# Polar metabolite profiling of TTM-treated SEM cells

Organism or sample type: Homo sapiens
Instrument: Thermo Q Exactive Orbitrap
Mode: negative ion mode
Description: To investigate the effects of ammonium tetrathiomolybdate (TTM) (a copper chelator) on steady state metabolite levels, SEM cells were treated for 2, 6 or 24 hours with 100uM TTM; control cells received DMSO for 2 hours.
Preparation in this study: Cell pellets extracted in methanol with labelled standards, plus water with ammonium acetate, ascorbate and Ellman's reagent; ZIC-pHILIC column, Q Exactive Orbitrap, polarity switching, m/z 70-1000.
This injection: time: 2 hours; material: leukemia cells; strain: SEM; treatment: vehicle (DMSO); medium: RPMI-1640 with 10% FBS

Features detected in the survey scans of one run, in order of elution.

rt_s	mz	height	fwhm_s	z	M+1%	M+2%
96	313.129	2.9e5	13	-	-	-
96	814.560	2.8e5	13	-	-	-
96	233.154	2.8e5	17	-	-	-
96	270.142	2.7e5	15	-	-	-
96	617.476	2.0e5	9	-	-	-
96	227.997	2.0e5	10	-	-	-
97	267.159	2.2e6	16	1	18	-
97	764.566	1.1e6	32	1	39	-
97	255.160	1.1e6	21	-	-	-
97	212.002	1.0e6	16	-	-	-
97	123.998	8.2e5	33	-	-	-
97	239.059	6.9e5	18	-	-	-
97	287.149	6.3e5	17	-	-	-
97	205.159	4.2e5	32	-	-	-
97	523.922	4.2e5	24	-	-	-
97	285.170	3.8e5	10	-	-	-
97	249.149	3.2e5	10	-	-	-
97	277.144	2.6e5	46	-	-	-
97	673.483	2.5e5	17	-	-	-
97	96.009	2.5e5	42	-	-	-
97	225.010	2.4e5	9	-	-	-
99	283.154	2.8e6	16	1	19	-
99	317.160	8.7e5	20	1	28	-
99	274.002	8.0e5	15	-	-	-
99	486.939	4.2e5	15	-	-	-
99	257.989	4.2e5	20	-	-	-
99	873.607	2.9e5	51	-	-	-
100	269.139	1.4e6	18	-	-	-
100	752.563	7.5e5	59	-	-	-
100	253.144	7.4e5	30	-	-	-
100	315.144	6.1e5	21	-	-	-
100	185.154	5.4e5	41	-	-	-
100	351.004	4.5e5	15	-	-	-
100	110.991	3.9e5	13	-	-	-
100	300.153	3.9e5	9	-	-	-
100	223.028	3.4e5	26	-	-	-
100	458.968	3.3e5	28	-	-	-
100	273.134	3.1e5	13	-	-	-
100	255.123	2.9e5	15	-	-	-
100	310.173	2.9e5	15	-	-	-
100	252.168	2.5e5	8	-	-	-
100	313.164	2.4e5	14	-	-	-
100	251.482	2.1e5	6	-	-	-
100	323.150	1.9e5	9	-	-	-
101	258.007	6.3e5	30	-	-	-
101	223.133	5.8e5	29	-	-	-
101	745.560	5.4e5	53	-	-	-
101	199.134	4.9e5	32	-	-	-
101	87.009	4.6e5	35	-	-	-
101	551.955	4.0e5	13	-	-	-
101	266.147	3.5e5	22	-	-	-
101	478.293	2.6e5	31	-	-	-
101	152.985	2.3e5	26	-	-	-
101	285.207	2.2e5	10	-	-	-
101	777.566	2.0e5	28	-	-	-
102	157.123	3.4e6	33	-	-	-
102	281.139	4.6e5	20	-	-	-
102	237.149	3.7e5	21	-	-	-
102	227.128	3.6e5	30	-	-	-
102	207.139	3.5e5	11	-	-	-
102	271.154	2.9e5	14	-	-	-
102	896.601	2.3e5	13	-	-	-
102	101.024	2.0e5	38	-	-	-
102	353.198	1.9e5	9	-	-	-
103	211.134	8.8e5	29	-	-	-
103	301.165	7.7e5	32	-	-	-
103	209.154	5.3e5	15	-	-	-
103	584.356	4.3e5	32	-	-	-
103	365.197	2.5e5	25	-	-	-
104	166.040	2.9e5	27	-	-	-
104	480.308	2.4e5	24	-	-	-
104	243.123	2.2e5	15	-	-	-
104	861.614	1.9e5	36	-	-	-
105	289.101	8.4e5	25	-	-	-
105	582.341	3.4e5	33	-	-	-
105	500.277	3.4e5	33	-	-	-
105	378.966	2.6e5	8	-	-	-
105	197.082	2.4e5	65	-	-	-
105	149.009	2.3e5	25	-	-	-
105	729.564	2.2e5	23	-	-	-
105	253.107	2.2e5	28	-	-	-
105	434.307	2.1e5	14	-	-	-
105	807.561	2.1e5	10	-	-	-
107	192.048	3.2e6	25	1	13	-
107	333.091	2.6e6	30	-	-	-
107	165.040	2.4e6	29	1	7	-
107	153.092	8.9e5	35	-	-	-
107	211.097	6.5e5	33	-	-	-
107	297.134	6.5e5	31	-	-	-
107	158.126	4.6e5	14	-	-	-
107	747.039	4.2e5	5	-	-	-
107	325.165	3.3e5	31	-	-	-
107	267.123	3.3e5	37	-	-	-
107	591.942	2.8e5	8	-	-	-
107	498.288	2.8e5	30	-	-	-
107	281.150	2.6e5	37	-	-	-
107	135.971	2.1e5	13	-	-	-
108	171.139	1.6e6	39	1	12	-
108	556.325	3.4e5	33	-	-	-
108	795.557	2.3e5	7	-	-	-
108	832.572	2.2e5	23	-	-	-
108	616.472	1.9e5	37	-	-	-
109	850.611	4.1e5	52	-	-	-
109	416.947	3.4e5	18	-	-	-
109	536.503	3.0e5	23	-	-	-
110	744.556	1.1e6	68	-	-	-
110	241.108	4.3e5	28	-	-	-
110	757.098	2.8e5	23	-	-	-
110	227.016	2.7e5	12	-	-	-
110	834.624	2.3e5	22	-	-	-
110	154.087	2.3e5	60	-	-	-
111	106.041	1.1e6	6	-	-	-
111	181.087	2.7e5	35	-	-	-
111	257.139	2.2e5	22	-	-	-
111	726.545	1.9e5	50	-	-	-
112	874.619	4.1e5	48	-	-	-
112	770.570	2.2e5	43	-	-	-
112	282.251	2.2e5	20	-	-	-
115	350.983	4.9e5	15	-	-	-
115	226.008	4.0e5	9	-	-	-
115	505.969	2.1e5	12	-	-	-
115	499.099	2.0e5	15	-	-	-
116	639.900	5.5e5	33	-	-	-
116	456.973	5.4e5	30	-	-	-
116	422.949	2.5e5	15	-	-	-
116	154.996	2.1e5	14	-	-	-
117	349.977	4.9e5	28	-	-	-
118	334.094	4.7e5	30	-	-	-
118	238.108	2.5e5	21	-	-	-
118	271.118	2.3e5	36	-	-	-
118	214.009	2.3e5	24	-	-	-
118	235.121	2.2e5	51	-	-	-
118	226.181	2.2e5	45	-	-	-
118	251.483	2.2e5	9	-	-	-
118	269.102	2.2e5	32	-	-	-
118	167.037	2.1e5	24	-	-	-
118	356.958	2.1e5	10	-	-	-
118	332.984	2.0e5	29	-	-	-
119	596.961	7.9e5	24	1	29	-
119	354.961	4.9e5	17	-	-	-
119	283.191	2.3e5	30	-	-	-
119	135.971	2.1e5	16	-	-	-
120	184.961	2.1e5	21	-	-	-
122	227.092	1.4e6	33	1	12	-
122	279.044	1.3e6	28	-	-	-
122	212.011	8.8e5	18	-	-	-
122	194.905	7.5e5	18	-	-	-
122	221.045	7.4e5	18	-	-	-
122	165.092	6.2e5	48	-	-	-
122	167.107	4.3e5	42	-	-	-
122	155.107	2.9e5	33	-	-	-
122	182.988	2.3e5	73	-	-	-
122	214.017	2.3e5	15	-	-	-
123	323.034	5.3e5	29	-	-	-
123	183.102	4.9e5	47	-	-	-
123	238.127	2.7e5	45	-	-	-
123	257.103	2.3e5	32	-	-	-
124	143.107	1.9e6	35	1	11	-
124	242.176	9.9e5	30	1	24	-
125	457.052	1.2e6	16	1	28	-
125	209.045	3.6e5	24	-	-	-
125	413.063	2.8e5	14	-	-	-
125	344.026	2.2e5	21	-	-	-
125	448.307	2.2e5	27	-	-	-
126	106.041	5.8e5	8	-	-	-
126	83.025	3.8e5	5	-	-	-
126	221.081	2.2e5	75	-	-	-
126	182.037	2.0e5	22	-	-	-
127	129.092	1.5e6	24	-	-	-
127	201.113	5.2e5	23	-	-	-
127	393.980	4.8e5	20	-	-	-
127	224.038	2.1e5	17	-	-	-
129	245.102	3.5e5	16	-	-	-
129	199.993	2.7e5	16	-	-	-
130	195.029	2.5e6	15	1	12	-
130	299.040	1.3e6	17	1	15	-
130	197.996	7.8e5	13	-	-	-
130	312.054	5.0e5	17	-	-	-
130	199.097	3.0e5	65	-	-	-
130	295.897	2.9e5	17	-	-	-
130	561.969	2.9e5	14	-	-	-
130	185.118	2.4e5	35	-	-	-
130	382.015	1.9e5	14	-	-	-
130	200.997	1.9e5	38	-	-	-
131	213.113	3.7e5	22	-	-	-
131	175.097	2.6e5	14	-	-	-
131	350.015	2.3e5	23	-	-	-
133	171.102	1.4e6	52	-	-	-
133	209.009	7.3e5	16	-	-	-
133	203.092	6.7e5	25	-	-	-
133	261.097	3.1e5	21	-	-	-
133	232.924	3.0e5	22	-	-	-
133	443.037	2.9e5	7	-	-	-
133	148.987	2.5e5	15	-	-	-
133	449.048	2.4e5	14	-	-	-
133	289.931	1.9e5	12	-	-	-
133	232.018	1.9e5	9	-	-	-
134	122.007	3.1e6	8	-	-	-
134	728.561	3.8e5	70	-	-	-
135	187.097	7.6e5	18	-	-	-
135	178.983	4.6e5	12	-	-	-
135	529.996	4.1e5	14	-	-	-
135	212.020	3.9e5	13	-	-	-
135	243.087	3.8e5	39	-	-	-
135	526.164	3.0e5	20	-	-	-
135	148.999	2.5e5	53	-	-	-
137	115.076	2.7e6	19	1	8	-
137	147.020	2.5e6	10	-	-	-
137	141.982	1.5e6	14	-	-	-
137	199.009	3.8e5	15	-	-	-
138	126.995	1.9e6	15	1	9	35
138	125.987	1.5e6	15	-	-	-
138	197.012	5.2e5	8	-	-	-
138	127.984	5.2e5	15	-	-	-
138	334.050	4.1e5	24	-	-	-
138	198.040	2.0e5	17	-	-	-
139	80.012	2.4e5	9	-	-	-
139	306.966	2.1e5	27	-	-	-
140	143.979	5.2e5	15	-	-	-
140	167.048	4.6e5	12	-	-	-
140	71.890	3.9e5	20	-	-	-
140	623.980	2.6e5	12	-	-	-
140	71.889	2.4e5	17	-	-	-
140	832.608	2.3e5	46	-	-	-
141	239.055	1.7e6	15	1	13	-
141	152.035	1.4e6	21	-	-	-
141	196.025	9.1e5	54	-	-	-
141	246.034	8.0e5	16	-	-	-
141	208.025	5.4e5	64	-	-	-
141	169.087	5.4e5	59	-	-	-
141	231.087	2.9e5	36	-	-	-
141	149.993	2.7e5	13	-	-	-
141	125.097	2.2e5	72	-	-	-
141	193.025	2.1e5	15	-	-	-
142	118.904	9.4e5	15	-	-	-
142	116.907	8.8e5	16	-	-	-
142	185.081	7.4e5	67	-	-	-
142	140.035	5.8e5	20	-	-	-
142	155.071	5.2e5	16	-	-	-
142	160.897	4.3e5	15	-	-	-
142	162.894	4.2e5	15	-	-	-
142	174.997	2.1e5	13	-	-	-
144	106.041	9.4e5	10	-	-	-
144	172.025	5.1e5	16	-	-	-
144	873.673	2.3e5	45	-	-	-
144	354.962	2.0e5	14	-	-	-
145	129.055	9.2e5	56	-	-	-
145	490.880	6.8e5	50	-	-	-
145	242.067	5.6e5	20	-	-	-
145	225.076	5.4e5	31	-	-	-
145	120.901	3.5e5	15	-	-	-
145	199.061	3.0e5	58	-	-	-
145	181.087	2.2e5	30	-	-	-
145	113.061	2.0e5	28	-	-	-
146	178.984	5.0e5	21	-	-	-
146	149.000	3.9e5	52	-	-	-
146	320.034	3.6e5	25	-	-	-
146	482.348	3.6e5	59	-	-	-
146	238.108	2.1e5	20	-	-	-
147	369.046	3.0e5	16	-	-	-
147	135.045	2.0e5	53	-	-	-
148	435.032	2.0e5	22	-	-	-
149	398.969	2.2e5	16	-	-	-
149	429.022	2.1e5	15	-	-	-
149	389.986	2.0e5	10	-	-	-
150	131.071	8.8e5	20	-	-	-
150	185.118	1.9e5	36	-	-	-
152	147.020	2.9e6	15	-	-	-
152	223.979	2.3e5	38	-	-	-
153	136.994	2.0e6	81	-	-	-
153	448.965	1.6e6	52	-	-	-
153	129.019	1.1e6	20	-	-	-
153	261.936	1.0e6	17	-	-	-
153	192.066	8.9e5	20	-	-	-
153	322.907	3.6e5	57	-	-	-
153	148.987	2.8e5	32	-	-	-
154	396.947	1.0e6	39	-	-	-
154	151.005	5.9e5	75	-	-	-
154	154.947	2.9e5	68	-	-	-
154	325.165	2.5e5	30	-	-	-
154	362.045	2.5e5	22	-	-	-
154	156.002	2.3e5	6	-	-	-
154	348.977	2.2e5	19	-	-	-
155	240.051	1.8e6	47	-	-	-
155	215.019	1.0e6	28	-	-	-
155	165.992	7.6e5	61	-	-	-
155	166.984	4.9e5	70	-	-	-
155	133.994	2.9e5	61	-	-	-
155	508.012	2.7e5	12	-	-	-
155	221.021	2.6e5	57	-	-	-
155	224.986	2.2e5	45	-	-	-
155	232.924	2.2e5	9	-	-	-
156	171.998	2.5e6	15	1	8	-
156	83.014	1.6e6	21	-	-	-
156	454.317	1.3e6	58	1	36	-
156	364.060	8.2e5	24	1	19	-
156	126.011	8.1e5	15	-	-	-
156	327.035	4.0e5	32	-	-	-
156	378.040	2.1e5	16	-	-	-
156	155.082	2.0e5	9	-	-	-
157	91.022	2.1e6	43	-	-	-
157	223.024	7.3e5	35	-	-	-
157	186.040	6.0e5	16	-	-	-
157	258.920	4.4e5	58	-	-	-
157	148.988	3.3e5	24	-	-	-
157	213.077	2.5e5	30	-	-	-
157	172.991	2.3e5	20	-	-	-
157	162.992	2.0e5	43	-	-	-
159	106.041	1.5e6	14	-	-	-
159	91.030	4.3e5	16	-	-	-
159	284.023	4.2e5	16	-	-	-
160	180.030	5.5e5	42	-	-	-
160	281.030	2.2e5	31	-	-	-
161	209.009	3.2e6	17	1	11	-
161	245.066	8.8e5	21	-	-	-
161	219.041	5.8e5	19	-	-	-
161	149.993	3.1e5	19	-	-	-
161	307.959	2.9e5	32	-	-	-
162	136.040	7.5e5	37	-	-	-
162	207.029	6.5e5	19	-	-	-
162	122.024	5.5e5	40	-	-	-
162	397.947	3.8e5	25	-	-	-
163	147.056	2.2e6	17	-	-	-
163	407.001	1.1e6	20	1	21	13
163	449.969	3.8e5	38	-	-	-
163	225.003	3.7e5	16	-	-	-
163	179.002	3.5e5	36	-	-	-
163	295.045	3.0e5	51	-	-	-
163	174.997	1.9e5	22	-	-	-
164	161.989	2.3e6	70	-	-	-
164	241.035	2.0e6	16	1	11	-
164	226.072	8.9e5	28	-	-	-
164	261.061	7.8e5	22	-	-	-
164	468.952	6.5e5	34	-	-	-
164	201.040	4.7e5	42	-	-	-
164	198.954	4.1e5	67	-	-	-
164	742.953	2.1e5	23	-	-	-
166	194.045	2.0e6	18	1	12	-
166	239.019	9.0e5	22	-	-	-
166	179.000	5.2e5	59	-	-	-
166	178.998	4.4e5	59	-	-	-
166	418.034	3.1e5	18	-	-	-
166	149.993	3.1e5	17	-	-	-
166	148.023	3.0e5	67	-	-	-
166	271.065	2.7e5	28	-	-	-
166	179.035	2.7e5	40	-	-	-
166	109.029	2.1e5	14	-	-	-
167	150.056	3.2e5	38	-	-	-
167	185.009	2.9e5	15	-	-	-
168	138.056	2.9e5	54	-	-	-
168	122.033	2.8e5	27	-	-	-
169	255.050	1.1e6	23	-	-	-
169	225.040	9.3e5	37	-	-	-
169	211.024	8.4e5	30	-	-	-
169	582.990	4.3e5	17	-	-	-
169	164.035	3.7e5	52	-	-	-
169	415.006	3.3e5	18	-	-	-
169	254.030	3.0e5	24	-	-	-
169	190.054	2.0e5	15	-	-	-
170	147.020	3.4e6	53	-	-	-
170	182.045	3.3e6	17	1	9	-
170	165.019	2.8e6	23	-	-	-
170	220.018	2.5e6	73	-	-	-
170	154.998	2.3e6	29	1	8	-
170	270.061	2.3e6	30	-	-	-
170	199.024	2.0e6	22	-	-	-
170	229.035	1.1e6	24	-	-	-
170	313.056	1.1e6	28	-	-	-
170	359.001	9.7e5	17	-	-	-
170	426.286	9.7e5	49	-	-	-
170	157.014	9.7e5	17	-	-	-
170	169.014	9.4e5	52	-	-	-
170	453.024	9.2e5	20	1	19	-
170	297.025	7.0e5	17	-	-	-
170	353.049	6.8e5	18	1	24	-
170	192.030	6.4e5	24	-	-	-
170	111.008	5.9e5	15	-	-	-
170	224.020	5.9e5	38	-	-	-
170	389.008	5.5e5	17	-	-	-
170	238.035	5.1e5	50	-	-	-
170	252.051	3.7e5	39	-	-	-
170	322.049	3.7e5	17	-	-	-
170	181.014	3.5e5	24	-	-	-
170	213.004	2.9e5	17	-	-	-
170	159.030	2.8e5	28	-	-	-
170	178.014	2.6e5	25	-	-	-
170	291.072	2.1e5	15	-	-	-
171	141.019	8.4e5	17	-	-	-
171	172.958	7.9e5	84	-	-	-
171	113.024	6.7e5	46	-	-	-
171	82.030	5.5e5	18	-	-	-
171	108.045	4.7e5	28	-	-	-
171	151.997	4.1e5	47	-	-	-
171	98.025	3.4e5	30	-	-	-
171	412.027	3.2e5	24	-	-	-
171	277.056	2.9e5	37	-	-	-
171	294.061	2.5e5	24	-	-	-
171	160.897	2.0e5	15	-	-	-
171	173.018	1.9e5	40	-	-	-
172	254.066	1.2e6	22	-	-	-
